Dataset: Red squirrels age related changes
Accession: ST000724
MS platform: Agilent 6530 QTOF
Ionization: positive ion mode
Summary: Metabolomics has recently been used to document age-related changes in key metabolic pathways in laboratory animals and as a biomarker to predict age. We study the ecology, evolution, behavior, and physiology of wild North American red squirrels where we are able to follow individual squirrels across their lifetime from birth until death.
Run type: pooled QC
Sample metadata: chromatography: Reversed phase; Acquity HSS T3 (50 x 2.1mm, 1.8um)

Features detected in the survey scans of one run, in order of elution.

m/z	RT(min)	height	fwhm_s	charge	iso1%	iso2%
237.126	8.67	3.3e3	6	-	-	-
483.121	8.67	3.0e3	7	1	41	72
473.114	8.67	2.9e3	7	-	-	-
741.242	8.67	2.9e3	6	2	81	-
234.079	8.67	9.8e3	7	2	29	-
183.068	8.67	5.2e3	7	2	17	-
773.231	8.68	4.6e3	7	-	-	-
427.090	8.69	8.1e3	7	-	-	-
429.091	8.69	3.6e3	7	-	-	-
212.087	8.70	5.1e3	9	-	-	-
181.085	8.72	2.7e3	11	-	-	-
211.097	8.73	3.4e3	6	-	-	-
213.110	8.73	3.2e3	7	-	-	-
225.112	8.74	3.6e3	4	-	-	-
247.154	8.74	3.4e3	4	-	-	-
184.993	8.75	2.5e3	7	-	-	-
228.063	8.77	7.4e3	6	-	-	-
223.095	8.77	3.4e3	5	-	-	-
131.050	8.77	7.2e3	5	1	12	-
206.082	8.77	7.1e3	5	-	-	-
313.109	8.81	3.7e3	4	1	25	-
335.092	8.81	3.0e3	5	1	26	-
432.282	8.86	5.9e3	4	1	26	-
437.237	8.87	1.3e4	4	1	21	-
415.255	8.87	3.9e3	4	1	26	-
241.105	8.91	3.5e3	9	1	15	-
238.108	8.91	2.6e3	5	-	-	-
269.167	8.92	2.7e3	4	-	-	-
184.995	8.95	2.9e3	15	-	-	-
143.033	8.99	2.6e3	59	-	-	-
184.995	9.02	2.8e3	5	-	-	-
143.107	9.06	5.2e3	5	1	17	-
388.235	9.06	2.4e3	4	-	-	-
183.100	9.07	6.1e3	5	-	-	-
125.096	9.07	4.4e3	5	-	-	-
371.147	9.07	1.1e4	4	1	26	-
285.149	9.07	1.0e4	6	1	22	-
366.192	9.07	8.2e3	4	1	23	-
241.158	9.07	4.7e3	4	-	-	-
235.088	9.07	4.1e3	5	1	12	-
719.306	9.07	3.0e3	3	-	-	-
429.114	9.10	2.4e3	6	1	23	-
192.067	9.17	2.4e3	5	-	-	-
128.987	9.21	2.5e3	97	-	-	-
184.994	9.26	3.0e3	17	-	-	-
205.080	9.32	5.0e3	8	1	18	-
193.083	9.37	2.5e3	6	-	-	-
311.084	9.44	4.3e3	6	1	19	-
311.080	9.45	4.7e3	5	-	-	-
184.993	9.49	2.8e3	8	-	-	-
181.085	9.53	3.2e3	9	-	-	-
167.103	9.55	4.1e3	6	1	15	-
481.263	9.58	1.1e4	4	1	24	5
476.308	9.58	5.2e3	4	1	23	-
459.280	9.58	4.0e3	4	1	26	-
209.082	9.68	4.1e3	5	-	-	-
795.873	9.68	3.7e3	5	2	89	-
174.149	9.69	3.3e3	5	1	17	-
504.895	9.73	2.6e3	4	3	63	-
184.992	9.77	3.0e3	8	-	-	-
232.097	9.78	4.9e3	6	1	19	-
254.080	9.78	3.2e3	5	-	-	-
203.068	9.79	5.0e3	5	-	-	-
203.066	9.80	4.7e3	6	-	-	-
184.995	9.80	3.4e3	40	-	-	-
269.145	9.80	2.5e3	6	-	-	-
143.963	9.84	3.2e3	3	-	-	-
195.102	9.92	2.9e3	6	1	19	-
210.111	9.93	3.6e3	6	-	-	-
186.149	10.04	1.4e4	5	1	9	-
199.122	10.08	3.6e3	3	-	-	-
564.310	10.13	3.3e3	4	1	45	15
525.289	10.22	8.6e3	4	1	27	7
520.332	10.22	4.0e3	4	1	28	-
503.308	10.22	3.1e3	4	1	26	-
89.061	10.22	2.5e3	6	-	-	-
107.071	10.24	5.3e3	5	-	-	-
175.097	10.27	3.9e3	5	-	-	-
143.070	10.28	4.8e3	5	-	-	-
220.137	10.28	9.4e3	5	1	15	-
203.110	10.28	3.6e3	5	-	-	-
126.087	10.31	2.4e3	58	-	-	-
250.147	10.33	3.0e3	6	-	-	-
207.158	10.38	3.4e3	5	-	-	-
229.141	10.39	9.8e3	5	1	12	-
229.142	10.53	8.2e3	5	1	13	-
130.064	10.60	3.4e3	7	-	-	-
149.005	10.60	3.2e3	19	-	-	-
190.086	10.62	9.6e3	6	1	15	-
341.219	10.63	5.0e3	8	1	21	-
227.126	10.65	8.5e3	5	-	-	-
169.122	10.65	3.6e3	6	-	-	-
299.129	10.71	1.4e4	5	1	19	-
492.188	10.71	4.4e3	5	1	41	-
257.059	10.71	2.6e3	5	2	21	-
250.148	10.73	3.6e3	6	-	-	-
186.149	10.76	6.4e3	5	-	-	-
143.960	10.78	4.5e3	83	-	-	-
569.314	10.79	6.1e3	4	1	27	-
564.360	10.79	3.3e3	4	1	27	-
233.079	10.82	6.9e3	5	-	-	-
179.105	10.83	4.7e3	5	1	13	-
171.149	10.83	3.2e3	5	1	15	-
285.097	10.83	2.7e3	5	-	-	-
184.993	10.84	3.8e3	63	-	-	-
139.965	10.86	2.4e3	84	-	-	-
337.126	10.87	2.4e3	5	-	-	-
247.094	10.88	3.4e3	5	-	-	-
125.542	10.94	2.3e3	6	-	-	-
189.112	10.95	1.3e4	6	1	12	-
125.096	10.95	8.7e3	6	-	-	-
134.547	10.95	7.7e3	5	-	-	-
283.050	10.95	2.9e3	4	-	-	-
203.127	10.95	2.9e3	5	1	15	-
126.092	10.95	2.7e3	4	-	-	-
153.091	10.95	2.6e3	5	-	-	-
245.097	10.95	2.6e3	6	-	-	-
421.182	10.95	2.6e3	4	-	-	-
206.139	10.96	7.6e3	6	-	-	-
284.057	10.96	5.8e3	6	-	-	-
227.063	10.96	5.6e3	5	1	14	-
268.087	10.96	4.1e3	5	-	-	-
415.164	10.96	3.8e3	4	1	30	-
97.101	10.96	3.7e3	5	1	13	-
283.054	10.96	2.7e3	6	-	-	-
227.060	10.97	6.5e3	4	-	-	-
213.105	10.98	2.4e3	4	-	-	-
143.962	10.99	3.9e3	5	-	-	-
235.029	11.03	3.8e3	6	-	-	-
246.022	11.04	8.1e3	6	-	-	-
189.023	11.04	5.8e3	6	1	12	-
253.066	11.04	4.2e3	5	-	-	-
236.016	11.04	3.8e3	5	1	18	-
230.050	11.04	3.6e3	6	1	21	-
195.040	11.04	2.7e3	5	-	-	-
115.529	11.04	2.6e3	6	-	-	-
173.058	11.04	2.6e3	6	-	-	-
277.040	11.05	3.5e3	6	-	-	-
184.994	11.11	3.5e3	3	-	-	-
255.122	11.13	2.3e3	5	-	-	-
126.087	11.14	2.3e3	12	-	-	-
218.139	11.15	4.1e3	6	-	-	-
201.112	11.16	8.4e3	8	-	-	-
169.122	11.23	4.5e3	5	1	14	-
383.170	11.23	3.0e3	4	1	21	-
209.097	11.24	5.5e3	6	1	16	-
227.126	11.25	1.2e4	7	1	15	-
237.111	11.25	3.4e3	7	1	19	-
151.050	11.25	2.4e3	4	-	-	-
184.993	11.26	3.5e3	5	-	-	-
143.990	11.26	2.3e3	4	-	-	-
155.107	11.27	4.8e3	8	1	11	-
134.040	11.27	2.4e3	207	-	-	-
137.523	11.31	8.5e3	5	-	-	-
613.341	11.31	3.8e3	4	1	27	-
294.991	11.31	2.9e3	5	-	-	-
318.166	11.31	2.9e3	4	2	37	-
411.106	11.32	1.1e4	4	1	22	5
117.008	11.32	3.6e3	4	-	-	-
608.385	11.32	2.5e3	4	1	25	-
279.018	11.33	3.4e3	5	-	-	-
158.007	11.33	3.6e3	3	-	-	-
667.297	11.35	3.5e3	5	2	80	-
184.992	11.46	4.3e3	26	-	-	-
126.087	11.46	2.6e3	14	-	-	-
213.148	11.50	2.5e3	14	-	-	-
229.141	11.51	3.5e3	5	-	-	-
197.114	11.58	5.7e3	5	1	11	-
157.122	11.58	4.7e3	5	-	-	-
139.112	11.58	3.6e3	6	-	-	-
267.121	11.58	2.4e3	4	-	-	-
555.242	11.65	2.3e3	5	-	-	-
577.226	11.66	2.9e3	5	1	30	-
315.195	11.67	2.7e3	5	-	-	-
374.254	11.68	1.4e4	6	1	27	4
227.126	11.72	2.5e3	6	-	-	-
267.124	11.73	3.2e3	5	-	-	-
211.094	11.73	2.9e3	4	-	-	-
533.236	11.76	2.8e3	5	1	31	-
383.169	11.76	2.8e3	5	-	-	-
209.116	11.77	2.3e3	22	-	-	-
340.181	11.79	3.0e3	4	2	29	-
791.339	11.82	5.3e3	15	-	-	-
584.543	11.83	4.1e3	4	-	-	-
584.292	11.83	2.8e3	5	2	82	-
791.840	11.85	4.1e3	15	2	56	-
190.087	11.86	3.0e3	5	-	-	-
191.084	11.87	5.2e3	6	-	-	-
213.066	11.88	3.0e3	6	-	-	-
183.099	11.93	3.4e3	7	-	-	-
227.130	11.95	2.4e3	13	-	-	-
107.029	11.99	3.6e3	587	-	-	-
382.190	11.99	2.7e3	5	2	44	-
194.118	12.02	2.6e3	184	-	-	-
267.122	12.03	5.5e3	9	-	-	-
361.142	12.04	3.2e3	5	1	22	-
413.121	12.08	2.8e3	5	-	-	-
362.193	12.23	2.9e3	4	2	42	-
308.154	12.23	2.4e3	6	-	-	-
253.142	12.26	4.9e3	5	1	20	-
151.076	12.27	8.5e3	10	-	-	-
551.246	12.28	4.2e3	6	1	37	14
167.069	12.28	2.7e3	12	-	-	-
317.210	12.29	3.2e3	5	1	27	-
209.117	12.29	4.0e3	8	-	-	-
249.113	12.30	5.9e3	5	-	-	-
223.095	12.33	9.0e3	5	-	-	-
251.146	12.33	3.8e3	5	-	-	-
183.102	12.34	3.9e3	6	-	-	-
404.203	12.40	2.9e3	5	2	43	-
195.100	12.45	8.5e3	6	1	10	-
142.159	12.45	2.9e3	5	-	-	-
155.107	12.46	5.1e3	5	1	15	-
149.003	12.49	3.4e3	247	-	-	-
126.977	12.59	7.3e3	153	-	-	-
135.116	12.64	4.8e3	5	-	-	-
193.063	12.64	4.0e3	6	-	-	-
384.205	12.64	2.4e3	4	2	42	-
143.960	12.66	5.4e3	107	-	-	-
243.078	12.69	3.9e3	4	1	24	-
265.061	12.70	5.0e3	4	1	12	-
426.216	12.79	3.3e3	5	2	45	-
491.228	12.79	2.9e3	5	1	27	-
423.734	12.79	2.4e3	3	2	44	-
401.195	12.81	3.2e3	5	-	-	-
379.211	12.82	2.4e3	5	1	26	-
215.105	12.86	1.1e4	5	1	16	-
175.112	12.86	2.7e3	6	-	-	-
477.250	12.87	3.8e3	5	1	43	-
139.111	12.99	2.7e3	6	1	14	-
197.116	12.99	2.5e3	6	-	-	-
157.123	13.00	3.1e3	6	-	-	-
406.219	13.00	2.3e3	5	2	41	-
166.087	13.08	3.1e3	6	-	-	-
535.252	13.12	3.5e3	5	1	28	-
448.229	13.13	3.4e3	4	2	40	-
477.247	13.13	2.4e3	6	1	39	-
445.752	13.13	2.4e3	4	2	43	-
297.184	13.14	2.8e3	6	-	-	-
207.136	13.17	4.7e3	5	-	-	-
225.111	13.18	1.2e4	5	-	-	-
185.117	13.18	5.4e3	5	-	-	-
193.158	13.18	4.3e3	5	-	-	-
314.233	13.19	1.3e4	5	-	-	-
409.184	13.19	1.0e4	5	1	21	6
224.127	13.29	4.2e3	7	-	-	-
202.144	13.29	4.1e3	6	-	-	-
245.070	13.29	2.8e3	7	-	-	-
166.087	13.31	5.0e3	6	-	-	-
143.960	13.34	5.7e3	10	-	-	-
181.121	13.34	2.5e3	8	-	-	-
203.105	13.35	2.6e3	4	-	-	-
399.164	13.39	5.7e3	4	-	-	-
422.129	13.44	2.5e3	5	2	56	-
129.979	13.44	2.3e3	6	-	-	-
97.969	13.45	6.1e3	258	-	-	-
470.242	13.46	2.5e3	4	2	57	-
361.201	13.59	8.4e3	5	1	31	7
253.141	13.59	4.6e3	6	-	-	-
184.991	13.60	5.3e3	126	-	-	-
383.184	13.60	3.1e3	6	1	26	13
143.961	13.65	5.6e3	25	-	-	-
537.267	13.67	3.2e3	7	1	39	-
194.117	13.69	2.4e3	43	-	-	-
236.071	13.70	5.2e3	5	-	-	-
214.090	13.70	4.6e3	5	-	-	-
223.130	13.70	4.1e3	5	-	-	-
422.129	13.71	4.4e3	5	2	55	-
383.171	13.71	2.7e3	4	-	-	-
97.982	13.72	5.7e3	4	-	-	-
136.044	13.72	4.1e3	8	-	-	-
189.023	13.72	2.9e3	7	-	-	-
246.022	13.73	9.6e3	6	1	16	-
276.056	13.73	2.9e3	5	-	-	-
133.065	13.74	1.1e4	6	-	-	-
230.050	13.74	8.4e3	5	-	-	-
151.076	13.74	5.9e3	5	-	-	-
235.029	13.74	3.8e3	6	-	-	-
287.048	13.74	3.3e3	7	1	20	-
277.042	13.74	7.1e3	6	-	-	-
139.020	13.74	2.9e3	7	-	-	-
209.115	13.75	1.1e4	5	1	14	-
281.137	13.75	2.8e3	5	-	-	-
169.122	13.75	2.6e3	6	-	-	-
187.133	13.76	7.1e3	5	1	14	-
140.995	13.76	2.5e3	9	-	-	-
249.113	13.77	2.4e3	5	-	-	-
211.133	13.77	2.4e3	9	-	-	-
227.126	13.79	4.1e3	5	1	16	-
197.116	13.79	2.4e3	6	-	-	-
411.200	13.80	2.7e3	10	-	-	-
243.100	13.80	2.3e3	5	-	-	-
143.960	13.84	5.7e3	5	-	-	-
143.032	13.84	3.1e3	70	-	-	-
409.183	13.91	2.9e3	7	1	29	-
225.111	13.92	1.2e4	5	1	16	-
185.117	13.93	5.2e3	6	-	-	-
611.327	14.00	2.6e3	13	2	65	-
537.268	14.03	4.1e3	5	1	28	9
479.263	14.03	4.1e3	6	1	30	9
747.407	14.04	5.4e3	4	1	53	24
253.143	14.09	2.8e3	4	1	22	-
283.206	14.13	7.0e3	5	1	22	-
517.243	14.13	6.6e3	5	1	30	8
441.230	14.13	4.0e3	5	1	42	-
711.284	14.13	3.4e3	7	1	40	-
513.271	14.13	2.4e3	7	-	-	-
459.238	14.14	6.5e3	5	1	31	-
337.237	14.14	5.1e3	7	1	22	-
143.961	14.20	6.2e3	50	-	-	-
116.029	14.22	3.1e3	118	-	-	-
633.340	14.24	3.0e3	12	1	30	-
422.130	14.26	3.7e3	8	2	56	-
322.170	14.26	2.6e3	5	1	24	-
630.855	14.27	2.4e3	13	-	-	-
383.171	14.30	6.1e3	6	1	23	-
241.141	14.35	5.8e3	7	-	-	-
209.118	14.35	3.5e3	6	-	-	-
237.113	14.35	2.9e3	5	-	-	-
223.130	14.35	2.7e3	12	-	-	-
367.141	14.36	2.9e3	5	-	-	-
633.352	14.36	2.4e3	6	-	-	-
231.142	14.37	5.7e3	5	1	18	-
249.169	14.37	4.4e3	5	-	-	-
252.159	14.37	2.4e3	5	-	-	-
479.265	14.39	3.2e3	6	1	30	18
713.299	14.40	4.0e3	6	1	40	19
194.119	14.41	2.4e3	30	-	-	-
655.355	14.45	3.4e3	13	1	33	-
444.563	14.45	2.3e3	10	3	64	-
163.112	14.46	1.3e4	6	1	13	5
652.872	14.46	2.5e3	14	2	61	-
129.986	14.46	2.3e3	4	-	-	-
655.860	14.50	2.4e3	14	-	-	-
422.127	14.50	2.9e3	3	2	59	-
139.965	14.56	3.3e3	266	-	-	-
655.373	14.56	2.6e3	12	2	82	-
379.213	14.61	2.5e3	5	-	-	-
674.885	14.63	2.5e3	15	2	67	-
268.189	14.65	4.3e3	7	1	24	-
236.162	14.65	4.0e3	6	-	-	-
677.372	14.65	3.3e3	15	2	71	-
459.239	14.65	3.1e3	9	-	-	-
214.180	14.65	4.6e3	6	-	-	-
457.585	14.65	2.3e3	10	-	-	-
253.142	14.67	7.0e3	7	1	18	-
422.129	14.67	2.5e3	5	2	56	-
475.197	14.70	2.7e3	4	1	27	-
263.129	14.70	2.7e3	6	1	24	-
261.111	14.72	9.3e3	7	1	15	-
140.994	14.74	2.6e3	17	-	-	-
677.384	14.80	2.8e3	12	-	-	-
245.079	14.81	1.0e4	5	1	18	-
223.100	14.81	4.7e3	5	-	-	-
191.164	14.81	3.4e3	7	-	-	-
474.249	14.81	2.8e3	9	-	-	-
472.261	14.82	3.1e3	12	3	80	-
213.147	14.83	1.4e4	7	-	-	-
149.021	14.83	7.9e3	4	-	-	-
473.915	14.84	3.7e3	11	-	-	-
696.898	14.84	2.5e3	10	1	26	-
238.178	14.85	4.6e3	5	-	-	-
699.384	14.85	3.6e3	10	-	-	-
216.196	14.85	3.7e3	5	-	-	-
301.216	14.85	3.0e3	6	1	27	-
535.252	14.85	3.0e3	6	1	29	-
129.983	14.91	2.3e3	14	-	-	-
140.987	14.94	2.4e3	3	-	-	-
143.960	14.95	6.9e3	19	-	-	-
699.397	14.95	3.0e3	6	-	-	-
168.983	14.96	3.4e3	278	-	-	-
129.984	15.00	2.3e3	13	-	-	-
488.592	15.00	3.8e3	14	3	68	-
721.398	15.01	3.2e3	13	2	64	-
486.935	15.02	3.7e3	11	3	73	-
267.206	15.02	3.2e3	3	-	-	-
209.118	15.03	3.7e3	6	-	-	-
301.217	15.04	4.3e3	5	1	27	15
535.252	15.05	3.1e3	6	1	37	-
249.112	15.05	2.9e3	4	-	-	-
182.985	15.06	1.1e4	642	-	-	-
239.126	15.10	1.1e4	5	1	14	-
199.134	15.10	5.6e3	6	1	20	-
316.249	15.10	3.5e3	5	-	-	-
140.986	15.10	2.5e3	5	-	-	-
233.152	15.14	1.1e4	5	-	-	-
193.159	15.14	3.5e3	4	-	-	-
515.285	15.15	4.6e3	5	-	-	-
537.267	15.15	3.8e3	6	1	33	-
321.244	15.15	3.6e3	5	1	24	-
516.286	15.15	3.0e3	7	-	-	-
177.056	15.16	6.5e3	5	1	17	-
501.611	15.16	4.5e3	11	-	-	-
223.100	15.16	3.8e3	5	-	-	-
149.008	15.16	2.9e3	6	-	-	-
235.133	15.16	2.7e3	3	-	-	-
501.945	15.19	3.1e3	13	3	53	-
475.232	15.20	2.7e3	6	-	-	-
503.266	15.20	3.9e3	15	3	73	-
237.167	15.21	2.5e3	4	-	-	-
